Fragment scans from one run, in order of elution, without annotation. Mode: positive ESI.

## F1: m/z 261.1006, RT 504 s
- [79.0541:11]
- [91.0539:21]
- [93.0698:13]
- [97.0283:24]
- [105.0693:32]
- [117.0698:38]
- [118.0771:38]
- [119.0854:56]
- [121.0648:15]
- [131.0486:11]
- [141.0703:10]
- [143.0858:9]
- [145.0645:27]
- [146.0725:100]
- [147.0763:13]
- [149.0596:19]
- [154.0780:14]
- [156.0921:10]
- [164.0828:16]
- [169.1010:32]
- [182.0721:11]
- [197.0960:18]

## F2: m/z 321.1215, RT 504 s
- [97.0286:50]
- [105.0698:25]
- [118.0771:19]
- [119.0851:39]
- [121.0646:17]
- [135.0805:17]
- [145.0651:26]
- [146.0720:100]
- [147.0779:18]
- [149.0594:22]
- [159.1163:19]
- [163.0751:45]
- [164.0829:74]
- [169.1005:59]
- [171.1165:19]
- [187.1118:24]
- [197.0958:74]
- [199.1116:17]
- [215.1063:54]
- [225.0910:36]
- [243.1015:52]
- [261.1119:63]

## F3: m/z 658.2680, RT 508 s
- [243.0971:2]
- [261.1106:100]
- [262.1158:14]
- [321.1321:84]
- [322.1348:14]
- [338.1604:11]

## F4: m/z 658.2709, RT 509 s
- [261.1112:100]
- [262.1150:12]
- [263.1175:2]
- [321.1325:78]
- [322.1350:13]
- [338.1590:13]

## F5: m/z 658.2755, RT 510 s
- [243.0997:2]
- [261.1115:100]
- [262.1151:14]
- [321.1335:77]
- [322.1342:14]
- [338.1598:13]
- [339.1608:2]

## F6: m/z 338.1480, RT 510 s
- [97.0283:23]
- [105.0694:15]
- [119.0835:19]
- [135.0809:9]
- [145.0661:11]
- [146.0717:49]
- [149.0609:15]
- [159.1167:12]
- [163.0759:24]
- [164.0832:54]
- [165.0882:13]
- [169.1001:29]
- [171.1162:16]
- [187.1089:14]
- [197.0953:43]
- [199.1152:15]
- [215.1077:49]
- [225.0917:25]
- [243.1010:61]
- [244.1003:10]
- [261.1117:100]
- [262.1136:16]

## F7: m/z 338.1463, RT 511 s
- [97.0285:24]
- [105.0708:16]
- [119.0855:21]
- [121.0644:12]
- [133.0655:13]
- [135.0789:12]
- [146.0728:49]
- [147.0800:14]
- [149.0599:15]
- [163.0766:38]
- [164.0822:63]
- [165.0893:16]
- [169.1021:26]
- [171.1149:16]
- [187.1127:17]
- [197.0957:47]
- [199.1113:21]
- [215.1063:42]
- [225.0913:28]
- [243.1021:54]
- [261.1116:100]
- [262.1124:12]

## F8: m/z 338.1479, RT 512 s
- [97.0281:26]
- [105.0695:15]
- [119.0845:15]
- [133.0644:12]
- [143.0841:10]
- [145.0643:14]
- [146.0723:46]
- [147.0778:16]
- [149.0630:10]
- [163.0763:31]
- [164.0816:62]
- [165.0888:11]
- [169.1005:29]
- [171.1154:14]
- [187.1109:22]
- [197.0960:46]
- [199.1106:20]
- [215.1062:41]
- [225.0910:26]
- [243.1014:55]
- [261.1111:100]
- [262.1168:14]

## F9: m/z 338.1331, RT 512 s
- [97.0280:28]
- [119.0843:21]
- [133.0631:14]
- [143.0850:12]
- [145.0630:13]
- [146.0721:49]
- [147.0784:11]
- [149.0597:11]
- [159.1186:11]
- [163.0752:26]
- [164.0827:59]
- [165.0875:12]
- [169.1002:29]
- [171.1172:15]
- [187.1107:21]
- [197.0956:56]
- [199.1098:20]
- [215.1079:42]
- [225.0895:32]
- [243.1014:54]
- [261.1107:100]
- [262.1143:16]

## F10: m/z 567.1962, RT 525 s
- [127.0417:5]
- [175.0417:6]
- [207.0652:100]
- [208.0713:16]
- [225.0937:5]
- [351.0963:11]
- [369.1219:10]

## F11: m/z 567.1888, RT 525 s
- [165.0890:4]
- [175.0377:4]
- [181.0857:3]
- [199.1030:5]
- [207.0655:100]
- [208.0690:15]
- [334.0319:2]
- [351.1053:6]
- [352.0981:3]
- [369.1195:14]
- [370.1310:5]

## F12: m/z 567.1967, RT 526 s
- [163.0750:4]
- [175.0360:4]
- [180.8602:3]
- [181.0843:5]
- [207.0641:100]
- [208.0672:14]
- [209.0694:4]
- [351.1055:6]
- [352.1135:4]
- [369.1176:16]

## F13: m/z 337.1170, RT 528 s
- [93.0689:14]
- [97.0287:31]
- [143.0803:17]
- [145.0649:16]
- [146.0739:41]
- [147.0778:16]
- [149.0585:17]
- [157.0976:14]
- [159.1107:15]
- [163.0786:28]
- [164.0851:75]
- [165.0848:14]
- [169.0965:31]
- [171.1184:17]
- [187.1098:19]
- [197.0945:45]
- [199.1117:15]
- [215.1059:46]
- [225.0878:33]
- [243.1018:78]
- [261.1134:100]
- [262.1159:15]

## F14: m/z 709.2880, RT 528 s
- [97.0301:18]
- [133.1012:19]
- [167.0338:64]
- [191.1467:8]
- [207.0657:100]
- [208.0769:14]
- [209.1518:9]
- [275.0909:18]
- [276.1084:6]
- [321.0977:91]
- [322.0920:14]
- [322.1566:4]
- [339.1093:36]
- [340.1167:5]
- [369.1160:5]

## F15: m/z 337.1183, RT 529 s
- [97.0272:29]
- [105.0679:26]
- [118.0742:14]
- [119.0855:27]
- [131.0814:16]
- [133.0633:22]
- [145.0661:14]
- [146.0728:42]
- [147.0801:15]
- [163.0733:38]
- [164.0848:58]
- [165.0896:16]
- [169.1005:27]
- [171.1127:14]
- [187.1091:18]
- [197.0949:42]
- [199.1089:30]
- [215.1055:36]
- [225.0921:33]
- [243.0985:37]
- [261.1101:100]
- [262.1234:22]

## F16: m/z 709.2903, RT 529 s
- [97.0279:39]
- [133.0994:9]
- [167.0354:84]
- [168.0403:5]
- [191.1414:17]
- [207.0667:100]
- [208.0656:19]
- [209.1534:17]
- [210.1760:5]
- [275.0917:16]
- [276.0909:5]
- [285.0815:4]
- [303.0871:15]
- [321.0959:73]
- [322.0953:20]
- [323.0988:5]
- [339.1004:36]
- [339.2330:6]
- [340.1116:6]
- [369.1315:5]

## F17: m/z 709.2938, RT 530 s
- [97.0269:35]
- [133.1044:9]
- [137.0979:5]
- [167.0335:78]
- [168.0386:9]
- [191.1423:20]
- [191.2388:5]
- [207.0644:100]
- [208.0673:21]
- [209.0917:5]
- [209.1536:18]
- [275.0932:27]
- [303.0747:12]
- [303.1166:8]
- [321.0939:98]
- [322.0995:25]
- [323.1178:4]
- [339.1089:41]
- [340.0988:15]

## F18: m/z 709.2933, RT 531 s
- [97.0272:21]
- [137.0936:6]
- [142.0676:5]
- [155.0665:7]
- [167.0349:69]
- [167.1101:5]
- [168.0341:11]
- [191.1452:22]
- [207.0643:100]
- [208.0702:13]
- [209.1534:16]
- [209.2061:4]
- [210.1675:5]
- [275.0906:11]
- [303.0840:12]
- [321.0946:64]
- [322.0981:15]
- [323.1103:5]
- [339.1076:26]
- [340.1123:6]
- [369.1162:9]
- [537.6559:4]

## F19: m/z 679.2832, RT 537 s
- [97.0277:33]
- [133.0985:17]
- [137.0974:5]
- [145.0193:6]
- [167.0341:81]
- [168.0335:8]
- [177.0549:100]
- [178.0564:13]
- [189.0912:4]
- [191.1419:9]
- [192.1581:5]
- [207.0634:7]
- [209.1533:18]
- [227.0724:4]
- [245.0778:11]
- [273.0773:14]
- [291.0834:85]
- [292.0860:12]
- [292.1326:5]
- [309.0966:33]
- [310.0855:7]
- [339.1090:5]

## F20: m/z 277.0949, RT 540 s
- [79.0537:9]
- [81.0330:100]
- [85.0273:10]
- [91.0553:15]
- [95.0849:18]
- [97.0283:13]
- [105.0709:35]
- [113.0243:13]
- [119.0868:11]
- [123.0424:8]
- [127.0386:24]
- [129.0709:9]
- [133.0650:25]
- [134.0708:10]
- [142.0765:9]
- [149.0601:9]
- [151.0754:60]
- [157.0991:15]
- [179.0699:30]
- [185.0963:12]
- [213.0986:9]
- [231.1002:14]

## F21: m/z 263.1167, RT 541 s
- [79.0528:12]
- [91.0533:34]
- [97.0275:28]
- [105.0701:40]
- [107.0870:15]
- [117.0682:28]
- [118.0783:30]
- [119.0859:74]
- [120.0906:15]
- [129.0700:15]
- [133.0611:15]
- [143.0839:33]
- [145.0633:37]
- [145.0993:20]
- [146.0737:100]
- [147.0778:50]
- [149.0600:25]
- [155.0834:13]
- [163.0768:15]
- [164.0809:14]
- [171.1152:19]
- [199.1125:14]

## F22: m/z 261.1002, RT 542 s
- [79.0538:9]
- [91.0550:14]
- [93.0702:11]
- [97.0278:19]
- [103.0532:7]
- [105.0699:25]
- [111.0443:9]
- [117.0696:30]
- [118.0777:38]
- [119.0852:74]
- [120.0910:7]
- [131.0489:14]
- [143.0844:10]
- [145.0640:18]
- [146.0724:100]
- [147.0795:32]
- [149.0592:20]
- [156.0908:9]
- [164.0815:18]
- [169.1013:11]
- [171.1160:9]
- [199.1105:10]

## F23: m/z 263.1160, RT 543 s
- [79.0546:17]
- [91.0542:37]
- [93.0690:24]
- [97.0280:50]
- [105.0697:75]
- [107.0849:38]
- [111.0444:30]
- [117.0686:28]
- [118.0778:33]
- [119.0853:100]
- [120.0906:18]
- [121.0650:17]
- [123.0801:22]
- [133.0650:24]
- [135.0804:23]
- [143.0844:24]
- [146.0721:77]
- [147.0803:96]
- [148.0842:18]
- [157.0990:18]
- [171.1162:32]
- [199.1107:42]

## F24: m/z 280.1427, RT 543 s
- [79.0526:22]
- [91.0546:18]
- [97.0289:48]
- [105.0692:71]
- [107.0847:51]
- [111.0445:55]
- [119.0850:64]
- [120.0896:24]
- [123.0797:24]
- [135.0829:32]
- [147.0799:100]
- [148.0832:20]
- [151.0726:26]
- [156.0953:17]
- [157.1002:25]
- [171.1160:55]
- [199.1134:84]
- [200.1135:17]
- [217.1221:41]
- [227.1065:18]
- [245.1134:61]
- [263.1258:24]

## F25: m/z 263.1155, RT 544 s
- [79.0545:17]
- [91.0540:32]
- [93.0702:22]
- [97.0289:43]
- [105.0698:74]
- [107.0855:36]
- [111.0438:30]
- [117.0700:17]
- [118.0771:17]
- [119.0860:86]
- [120.0910:17]
- [123.0799:24]
- [133.0645:27]
- [135.0805:26]
- [143.0857:23]
- [146.0725:44]
- [147.0804:100]
- [148.0852:16]
- [156.0935:16]
- [157.1011:15]
- [171.1155:30]
- [199.1127:40]

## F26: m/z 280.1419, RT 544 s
- [93.0687:21]
- [97.0282:56]
- [105.0705:67]
- [107.0842:72]
- [111.0433:52]
- [119.0863:61]
- [133.0649:26]
- [135.0790:26]
- [137.0575:22]
- [145.0999:20]
- [147.0802:100]
- [148.0840:25]
- [151.0791:19]
- [157.1023:18]
- [171.1154:43]
- [189.1268:18]
- [199.1117:71]
- [200.1153:21]
- [217.1219:46]
- [227.1051:29]
- [245.1166:47]
- [263.1278:25]

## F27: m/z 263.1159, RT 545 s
- [79.0543:18]
- [91.0543:29]
- [93.0699:20]
- [95.0855:15]
- [97.0288:44]
- [105.0699:74]
- [107.0854:31]
- [111.0441:28]
- [119.0855:81]
- [120.0912:15]
- [121.0644:14]
- [123.0805:25]
- [133.0645:31]
- [135.0802:25]
- [143.0853:22]
- [146.0726:21]
- [147.0805:100]
- [148.0867:18]
- [156.0935:17]
- [157.1004:17]
- [171.1173:31]
- [199.1115:45]

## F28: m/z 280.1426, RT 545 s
- [81.0689:19]
- [97.0292:67]
- [105.0715:88]
- [107.0840:90]
- [111.0434:59]
- [119.0854:77]
- [123.0816:37]
- [131.0826:22]
- [133.0636:30]
- [135.0821:21]
- [137.0596:23]
- [143.0855:28]
- [147.0791:100]
- [151.0790:32]
- [171.1168:46]
- [181.0967:19]
- [199.1125:100]
- [200.1134:20]
- [217.1239:59]
- [227.1077:29]
- [245.1171:51]
- [263.1295:21]

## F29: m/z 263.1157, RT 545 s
- [79.0533:18]
- [91.0542:27]
- [93.0693:21]
- [95.0853:15]
- [97.0282:44]
- [105.0696:77]
- [107.0849:35]
- [111.0443:28]
- [119.0855:74]
- [120.0910:13]
- [121.0646:13]
- [123.0806:23]
- [133.0644:28]
- [135.0800:19]
- [143.0852:21]
- [147.0801:100]
- [148.0858:18]
- [151.0750:12]
- [156.0933:18]
- [157.1007:17]
- [171.1164:33]
- [199.1118:42]

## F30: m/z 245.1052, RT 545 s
- [79.0537:26]
- [91.0555:17]
- [97.0299:15]
- [103.0547:14]
- [105.0694:100]
- [106.0727:11]
- [107.0838:17]
- [111.0428:39]
- [117.0690:26]
- [119.0843:31]
- [120.0925:11]
- [128.0665:12]
- [129.0698:15]
- [131.0895:13]
- [133.0639:43]
- [135.0781:20]
- [143.0838:13]
- [147.0804:65]
- [148.0912:17]
- [156.0926:16]
- [159.0798:12]
- [199.1024:12]

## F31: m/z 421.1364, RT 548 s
- [107.0578:3]
- [119.0814:5]
- [135.0768:4]
- [147.0780:5]
- [151.0758:4]
- [161.1270:5]
- [199.1119:11]
- [227.1108:9]
- [245.1115:10]
- [263.1330:4]
- [276.0882:5]
- [289.0887:9]
- [290.0866:100]
- [291.0874:49]
- [291.2139:3]
- [292.0835:19]
- [293.0807:4]
- [300.0882:4]
- [335.0590:27]
- [336.0563:6]
- [337.0578:18]
- [338.0476:3]

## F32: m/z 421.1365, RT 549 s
- [105.0789:5]
- [134.0693:5]
- [147.0816:4]
- [151.0757:4]
- [199.1101:11]
- [201.1178:4]
- [217.1248:4]
- [227.1022:13]
- [236.0535:4]
- [245.1131:16]
- [289.0897:7]
- [290.0863:100]
- [291.0846:50]
- [292.0888:16]
- [293.0799:5]
- [300.1046:6]
- [319.0550:4]
- [335.0589:20]
- [336.0598:5]
- [337.0547:12]
- [339.0495:8]
- [364.2944:4]

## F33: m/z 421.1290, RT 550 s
- [107.0827:4]
- [107.1145:5]
- [119.0978:6]
- [121.0643:7]
- [147.0772:4]
- [151.0737:4]
- [205.1728:4]
- [227.1033:14]
- [245.1198:12]
- [251.0448:6]
- [276.0813:5]
- [289.0847:13]
- [290.0883:100]
- [291.0883:40]
- [292.0826:19]
- [300.1164:5]
- [301.0930:4]
- [317.0527:5]
- [335.0534:25]
- [336.0558:9]
- [337.0676:13]
- [339.0463:8]

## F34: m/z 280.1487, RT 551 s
- [95.0853:18]
- [97.0279:54]
- [105.0695:69]
- [107.0855:90]
- [111.0438:66]
- [119.0858:59]
- [120.0894:21]
- [121.0653:17]
- [123.0804:22]
- [133.0650:33]
- [135.0803:27]
- [137.0589:22]
- [143.0874:20]
- [147.0810:100]
- [151.0751:32]
- [171.1156:57]
- [189.1272:18]
- [199.1116:87]
- [217.1229:67]
- [227.1075:37]
- [245.1121:52]
- [263.1255:22]

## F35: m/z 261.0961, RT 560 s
- [79.0541:25]
- [81.0666:18]
- [91.0520:34]
- [93.0712:19]
- [95.0859:19]
- [97.0306:39]
- [105.0696:77]
- [107.0851:36]
- [111.0450:21]
- [117.0695:22]
- [119.0878:72]
- [123.0785:22]
- [133.0645:28]
- [135.0801:19]
- [143.0838:31]
- [146.0718:28]
- [147.0802:100]
- [148.0865:18]
- [151.0733:23]
- [156.0917:22]
- [171.1180:23]
- [199.1099:54]

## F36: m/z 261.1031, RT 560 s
- [69.0322:26]
- [79.0527:22]
- [91.0535:36]
- [93.0700:25]
- [95.0851:27]
- [97.0273:56]
- [105.0692:100]
- [107.0863:48]
- [111.0430:29]
- [119.0852:86]
- [121.0657:21]
- [123.0795:39]
- [133.0661:40]
- [135.0808:29]
- [143.0862:22]
- [146.0705:45]
- [147.0796:93]
- [156.0923:28]
- [157.0968:21]
- [159.0780:25]
- [171.1177:42]
- [199.1115:42]

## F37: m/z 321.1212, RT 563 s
- [97.0284:100]
- [105.0700:35]
- [119.0854:39]
- [121.0640:24]
- [135.0791:28]
- [145.0665:23]
- [146.0717:67]
- [147.0801:22]
- [149.0586:16]
- [159.0801:22]
- [159.1164:18]
- [163.0752:26]
- [164.0820:29]
- [165.0888:29]
- [169.1003:56]
- [171.1180:16]
- [187.1120:25]
- [197.0958:58]
- [215.1055:40]
- [225.0956:23]
- [243.0992:36]
- [261.1114:26]

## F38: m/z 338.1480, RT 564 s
- [97.0283:86]
- [105.0725:21]
- [119.0843:31]
- [135.0807:26]
- [137.0605:24]
- [145.0648:25]
- [146.0759:43]
- [147.0786:30]
- [159.1181:19]
- [163.0741:57]
- [164.0834:49]
- [165.0907:47]
- [169.1012:51]
- [171.1146:24]
- [187.1133:37]
- [197.0983:83]
- [199.1100:31]
- [215.1044:98]
- [225.0893:43]
- [243.0994:100]
- [244.1052:32]
- [261.1162:67]

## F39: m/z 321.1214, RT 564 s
- [97.0283:100]
- [105.0696:29]
- [118.0770:20]
- [119.0858:36]
- [121.0649:19]
- [133.0649:18]
- [135.0809:21]
- [145.0643:25]
- [146.0729:70]
- [147.0784:20]
- [149.0597:18]
- [159.1160:23]
- [163.0755:29]
- [164.0848:28]
- [165.0904:29]
- [169.1012:55]
- [187.1114:26]
- [197.0972:59]
- [199.1113:16]
- [215.1051:52]
- [225.0914:24]
- [243.1006:45]

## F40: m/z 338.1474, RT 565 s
- [97.0285:86]
- [105.0712:25]
- [119.0846:29]
- [135.0829:21]
- [137.0604:26]
- [145.0659:26]
- [146.0715:80]
- [149.0582:24]
- [159.1143:29]
- [163.0748:57]
- [164.0827:31]
- [165.0907:39]
- [169.1001:40]
- [187.1137:33]
- [197.0986:56]
- [199.1104:24]
- [215.1063:75]
- [225.0890:27]
- [243.1010:100]
- [244.1039:21]
- [261.1117:59]
- [279.1195:22]

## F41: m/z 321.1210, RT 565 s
- [97.0282:100]
- [105.0699:28]
- [118.0774:17]
- [119.0848:32]
- [121.0649:18]
- [135.0804:21]
- [137.0591:17]
- [145.0647:22]
- [146.0723:72]
- [147.0788:20]
- [149.0596:21]
- [159.1162:22]
- [163.0757:33]
- [164.0826:32]
- [165.0906:33]
- [169.1005:50]
- [187.1122:25]
- [197.0966:57]
- [215.1060:46]
- [225.0900:20]
- [243.1012:38]
- [261.1119:18]

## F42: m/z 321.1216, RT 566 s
- [97.0285:100]
- [105.0699:30]
- [118.0780:18]
- [119.0852:31]
- [121.0649:18]
- [133.0652:19]
- [135.0798:18]
- [145.0654:27]
- [146.0723:67]
- [147.0788:23]
- [149.0596:20]
- [159.1153:23]
- [163.0744:37]
- [164.0825:28]
- [165.0904:29]
- [169.1006:55]
- [187.1115:26]
- [197.0967:59]
- [215.1061:50]
- [225.0906:24]
- [243.1012:41]
- [261.1116:19]

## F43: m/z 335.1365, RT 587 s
- [97.0283:37]
- [105.0678:27]
- [119.0852:37]
- [133.0694:20]
- [145.0649:20]
- [146.0729:70]
- [147.0785:23]
- [149.0583:20]
- [156.0957:17]
- [159.1183:24]
- [163.0724:32]
- [164.0818:57]
- [165.0873:22]
- [169.1022:36]
- [187.1113:24]
- [197.0960:67]
- [199.1129:19]
- [215.1050:51]
- [225.0946:30]
- [243.1006:41]
- [261.1088:100]
- [261.1506:24]

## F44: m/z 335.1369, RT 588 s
- [97.0287:42]
- [105.0704:31]
- [118.0760:19]
- [119.0860:51]
- [143.0852:20]
- [145.0669:19]
- [146.0726:80]
- [147.0777:23]
- [149.0598:23]
- [159.1172:31]
- [163.0745:52]
- [164.0828:100]
- [165.0872:24]
- [169.0995:56]
- [187.1098:30]
- [197.0947:74]
- [198.0988:19]
- [199.1084:20]
- [215.1053:64]
- [225.0926:36]
- [243.0995:61]
- [261.1135:88]

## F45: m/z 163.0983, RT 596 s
- [77.0388:17]
- [79.0526:13]
- [91.0522:5]
- [95.0448:7]
- [107.0495:100]
- [108.0530:8]

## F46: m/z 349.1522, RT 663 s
- [93.0673:16]
- [97.0283:31]
- [105.0690:16]
- [119.0846:30]
- [121.0638:27]
- [135.0808:24]
- [145.0654:16]
- [146.0727:74]
- [149.0593:19]
- [159.0782:16]
- [159.1175:24]
- [163.0760:41]
- [164.0818:77]
- [165.0887:18]
- [169.1009:35]
- [171.1130:21]
- [197.0952:42]
- [199.1114:17]
- [215.1080:47]
- [225.0901:28]
- [243.1006:49]
- [261.1115:100]

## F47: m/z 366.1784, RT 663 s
- [97.0292:22]
- [105.0719:12]
- [118.0766:9]
- [137.0585:9]
- [145.0632:9]
- [146.0753:18]
- [147.0760:12]
- [156.0926:9]
- [163.0748:24]
- [164.0816:43]
- [165.0895:16]
- [169.1042:17]
- [171.1157:13]
- [187.1116:12]
- [197.0968:33]
- [199.1124:18]
- [215.1038:26]
- [225.0910:11]
- [243.1004:44]
- [244.1079:10]
- [261.1099:100]
- [262.1204:20]

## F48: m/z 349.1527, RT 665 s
- [97.0277:57]
- [105.0696:28]
- [118.0774:15]
- [119.0857:27]
- [121.0643:23]
- [135.0814:17]
- [145.0639:30]
- [146.0718:76]
- [159.0805:16]
- [159.1166:28]
- [163.0735:54]
- [164.0842:64]
- [165.0887:27]
- [169.1018:43]
- [173.0911:18]
- [187.1125:18]
- [197.0952:69]
- [215.1050:48]
- [225.0926:36]
- [243.0992:66]
- [261.1111:100]
- [262.1129:17]

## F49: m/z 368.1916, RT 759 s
- [81.0696:31]
- [93.0749:11]
- [95.0829:12]
- [105.0687:19]
- [107.0841:19]
- [119.0822:22]
- [123.0451:14]
- [131.0838:15]
- [133.0997:52]
- [134.1090:75]
- [135.1107:12]
- [143.0856:41]
- [145.1013:27]
- [161.0962:12]
- [171.0828:27]
- [171.1186:15]
- [172.0822:13]
- [185.1322:22]
- [189.0895:31]
- [213.1325:11]
- [231.1346:100]
- [232.1418:18]

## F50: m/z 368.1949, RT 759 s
- [81.0686:24]
- [93.0678:16]
- [95.0831:13]
- [105.0674:14]
- [107.0845:20]
- [119.0859:11]
- [123.0467:19]
- [131.0853:16]
- [133.1009:44]
- [134.1071:90]
- [135.1113:14]
- [143.0880:32]
- [145.1016:21]
- [157.0983:14]
- [171.0815:17]
- [171.1173:17]
- [175.0730:17]
- [185.1293:31]
- [189.0938:29]
- [213.1260:24]
- [231.1357:100]
- [232.1423:22]

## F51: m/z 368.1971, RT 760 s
- [81.0701:14]
- [93.0668:13]
- [105.0694:17]
- [107.0861:15]
- [119.0873:14]
- [123.0447:17]
- [133.1026:56]
- [134.1094:66]
- [135.1133:12]
- [137.0625:11]
- [143.0860:30]
- [145.1045:16]
- [171.0782:13]
- [171.1135:10]
- [175.0738:18]
- [185.1321:29]
- [187.1481:13]
- [189.0910:32]
- [213.1250:13]
- [223.0941:17]
- [231.1378:100]
- [232.1417:12]

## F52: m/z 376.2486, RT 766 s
- [209.1253:34]
- [292.1981:100]
- [293.1892:99]
- [302.1819:89]
- [303.1869:65]
- [358.2486:52]

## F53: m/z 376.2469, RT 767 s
- [125.1066:10]
- [156.0888:8]
- [209.1326:33]
- [218.1250:14]
- [275.1773:15]
- [292.1976:67]
- [293.1985:56]
- [294.1899:16]
- [302.1843:100]
- [303.1923:13]
- [358.2539:11]
- [358.2986:16]
- [359.2603:11]

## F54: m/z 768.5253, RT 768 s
- [376.2571:100]
- [377.2595:28]
- [393.2843:59]
- [394.2849:17]
- [395.2587:5]
- [585.4000:4]
- [705.7320:5]

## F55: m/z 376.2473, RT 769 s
- [126.0538:5]
- [208.1423:6]
- [209.1279:46]
- [218.1274:15]
- [219.1129:7]
- [274.1866:6]
- [275.1754:14]
- [292.2015:64]
- [293.1869:77]
- [294.1872:11]
- [302.1880:100]
- [303.1885:19]
- [358.2464:11]
- [359.2490:4]

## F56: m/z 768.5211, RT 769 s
- [376.2574:100]
- [377.2604:33]
- [378.2616:4]
- [393.2825:74]
- [394.2879:17]
- [395.2800:5]

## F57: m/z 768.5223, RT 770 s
- [376.2593:100]
- [377.2588:18]
- [378.3172:4]
- [393.2849:73]
- [394.2846:22]
- [395.2872:4]

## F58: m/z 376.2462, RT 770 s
- [208.1448:6]
- [209.1287:31]
- [210.1277:5]
- [218.1305:7]
- [219.1109:5]
- [275.1726:12]
- [292.2024:60]
- [293.1867:61]
- [294.1876:10]
- [302.1844:100]
- [303.1898:23]
- [358.2487:20]
- [359.2510:5]

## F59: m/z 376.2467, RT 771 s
- [125.0702:6]
- [208.1416:5]
- [209.1287:37]
- [210.1249:6]
- [218.1261:11]
- [219.1126:6]
- [275.1779:14]
- [292.2005:69]
- [293.1884:67]
- [294.1870:11]
- [302.1851:100]
- [303.1883:20]
- [358.2477:21]

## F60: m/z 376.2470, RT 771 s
- [208.1471:5]
- [209.1279:31]
- [210.1293:7]
- [218.1251:7]
- [275.1724:12]
- [292.2011:70]
- [293.1862:69]
- [294.1885:12]
- [302.1862:100]
- [303.1891:22]
- [358.2450:22]

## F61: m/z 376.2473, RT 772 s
- [209.1289:34]
- [210.1232:6]
- [218.1271:9]
- [275.1761:10]
- [292.2005:64]
- [293.1884:62]
- [294.1888:9]
- [302.1861:100]
- [303.1881:19]
- [358.2494:15]

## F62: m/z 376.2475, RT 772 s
- [208.1431:5]
- [209.1270:38]
- [210.1203:6]
- [218.1287:8]
- [219.1142:5]
- [275.1733:10]
- [292.1997:79]
- [293.1890:62]
- [294.1907:10]
- [302.1848:100]
- [303.1901:24]
- [358.2440:19]
- [359.2458:5]

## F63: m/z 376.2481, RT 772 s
- [208.1462:5]
- [209.1278:34]
- [210.1252:8]
- [218.1265:10]
- [219.1195:5]
- [275.1759:14]
- [292.2018:76]
- [293.1869:64]
- [294.1896:15]
- [302.1848:100]
- [303.1892:16]
- [358.2466:15]

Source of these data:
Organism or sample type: Eremophila gibbifolia
MS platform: micrOTOF-Q II
Phylogenetic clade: ag
Setting: southeastern temperate
Material: leaf extract
Study: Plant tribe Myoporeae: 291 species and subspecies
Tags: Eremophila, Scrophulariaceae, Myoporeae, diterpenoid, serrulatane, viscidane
